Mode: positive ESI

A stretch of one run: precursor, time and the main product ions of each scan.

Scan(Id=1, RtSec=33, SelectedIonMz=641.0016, peak_list=[(167.045, 25), (198.899, 25), (245.002, 18), (261.080, 29), (286.958, 21), (323.894, 24), (382.995, 20), (416.003, 25), (439.934, 19), (464.051, 25), (522.063, 26), (524.329, 24), (528.843, 29), (528.884, 20), (602.037, 38), (641.001, 100)])

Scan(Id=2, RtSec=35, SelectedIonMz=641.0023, peak_list=[(225.965, 49), (239.096, 32), (251.210, 34), (271.100, 29), (325.906, 32), (364.956, 31), (374.874, 35), (390.476, 46), (398.991, 45), (437.980, 35), (443.908, 45), (451.897, 34), (503.172, 42), (510.075, 34), (519.805, 28), (542.007, 43), (564.839, 40), (568.781, 26), (569.845, 28), (602.026, 25), (617.977, 37), (622.087, 31), (637.987, 25), (639.151, 32), (640.997, 100)])

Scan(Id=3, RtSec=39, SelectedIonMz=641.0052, peak_list=[(167.065, 48), (198.888, 62), (248.990, 35), (311.055, 75), (329.133, 46), (346.869, 65), (370.896, 33), (394.907, 44), (404.184, 65), (432.961, 40), (450.816, 44), (450.894, 54), (452.462, 52), (465.440, 44), (477.105, 42), (479.097, 50), (497.990, 48), (499.993, 33), (503.542, 81), (516.451, 52), (561.249, 38), (582.022, 100), (598.513, 35), (602.004, 56), (602.027, 73), (603.025, 85), (604.035, 42), (641.003, 65)])

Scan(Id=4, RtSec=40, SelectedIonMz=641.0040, peak_list=[(229.917, 65), (269.038, 46), (292.001, 59), (311.021, 78), (311.103, 49), (345.940, 46), (373.821, 59), (393.974, 84), (420.479, 81), (455.017, 51), (475.032, 65), (475.984, 43), (480.842, 46), (491.054, 54), (496.845, 49), (498.965, 70), (524.994, 54), (535.044, 51), (549.112, 100), (592.809, 51), (602.025, 78), (603.025, 68)])

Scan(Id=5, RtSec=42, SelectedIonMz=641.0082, peak_list=[(195.054, 28), (208.973, 37), (212.915, 25), (228.911, 28), (245.929, 29), (325.140, 51), (336.893, 25), (339.005, 25), (373.962, 32), (394.895, 34), (438.673, 34), (450.897, 26), (518.021, 40), (520.973, 25), (521.995, 44), (526.945, 56), (549.488, 26), (560.479, 41), (585.872, 25), (602.044, 100), (606.083, 29), (641.003, 96)])

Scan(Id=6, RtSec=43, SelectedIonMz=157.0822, peak_list=[(83.084, 6), (97.059, 6), (106.994, 8), (113.094, 6), (120.028, 6), (125.003, 47), (135.949, 11), (138.045, 11), (143.035, 7), (145.034, 7), (153.957, 8), (154.037, 5), (157.082, 100)])

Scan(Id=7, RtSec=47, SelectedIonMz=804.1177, peak_list=[(136.932, 6), (180.063, 4), (181.081, 4), (183.039, 3), (183.098, 100), (184.099, 9), (185.111, 6), (193.010, 4), (352.153, 4), (418.920, 5), (421.914, 7), (455.929, 4), (466.426, 4), (475.052, 6), (524.126, 6), (562.939, 4), (607.891, 4), (621.992, 6), (636.828, 4), (642.083, 5), (643.968, 11), (644.006, 15), (645.027, 4), (650.543, 5), (688.929, 4), (735.464, 4)])

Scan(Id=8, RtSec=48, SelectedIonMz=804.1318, peak_list=[(181.085, 10), (183.097, 100), (184.101, 10), (185.112, 4), (198.983, 3), (255.118, 3), (287.167, 5), (337.063, 3), (339.000, 4), (405.005, 4), (405.053, 3), (410.895, 4), (411.163, 3), (458.932, 3), (467.447, 3), (535.000, 3), (561.381, 4), (576.745, 4), (603.228, 4), (610.871, 4), (622.006, 3), (624.031, 3), (643.276, 4), (643.876, 3), (644.019, 10), (649.411, 3), (688.026, 4), (738.946, 4)])

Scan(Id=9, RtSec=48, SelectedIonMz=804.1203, peak_list=[(120.985, 3), (181.081, 19), (183.051, 3), (183.099, 100), (184.101, 7), (185.100, 3), (232.923, 3), (249.030, 3), (253.915, 3), (302.093, 5), (331.961, 3), (399.014, 3), (403.004, 3), (411.306, 3), (427.380, 3), (455.302, 3), (459.116, 3), (459.152, 3), (466.997, 3), (477.996, 3), (528.950, 4), (592.971, 3), (598.974, 3), (601.944, 3), (612.902, 3), (644.018, 17), (645.024, 4), (724.894, 4)])

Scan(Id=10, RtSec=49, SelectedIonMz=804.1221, peak_list=[(165.088, 3), (180.086, 3), (181.080, 17), (182.085, 4), (183.068, 2), (183.098, 100), (184.104, 11), (185.114, 2), (189.005, 3), (238.060, 3), (260.087, 3), (322.963, 4), (338.158, 3), (354.884, 2), (390.382, 3), (478.983, 2), (541.853, 4), (552.874, 2), (604.034, 3), (619.709, 2), (622.989, 2), (627.467, 3), (631.971, 3), (644.002, 12), (645.015, 4), (646.008, 3), (655.078, 3), (802.428, 2)])

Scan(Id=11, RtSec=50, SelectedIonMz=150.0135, peak_list=[(84.961, 14), (94.988, 7), (96.999, 4), (99.002, 8), (102.970, 6), (104.064, 4), (107.050, 5), (109.990, 4), (110.008, 6), (116.970, 8), (122.019, 26), (123.004, 5), (123.972, 4), (125.018, 9), (129.022, 5), (130.057, 7), (132.004, 22), (132.042, 4), (133.008, 5), (135.034, 5), (146.001, 6), (147.067, 9), (150.014, 100)])

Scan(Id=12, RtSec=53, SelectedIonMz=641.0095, peak_list=[(138.090, 49), (164.071, 76), (183.096, 51), (209.074, 47), (216.919, 56), (217.070, 44), (271.049, 40), (285.867, 51), (286.054, 62), (290.955, 67), (300.022, 51), (308.915, 42), (356.976, 67), (388.881, 49), (468.924, 49), (478.080, 76), (499.054, 64), (509.030, 53), (518.924, 49), (531.094, 47), (536.996, 62), (538.016, 100), (554.887, 73), (559.840, 58), (602.019, 40), (622.017, 67), (624.730, 53), (637.136, 49)])
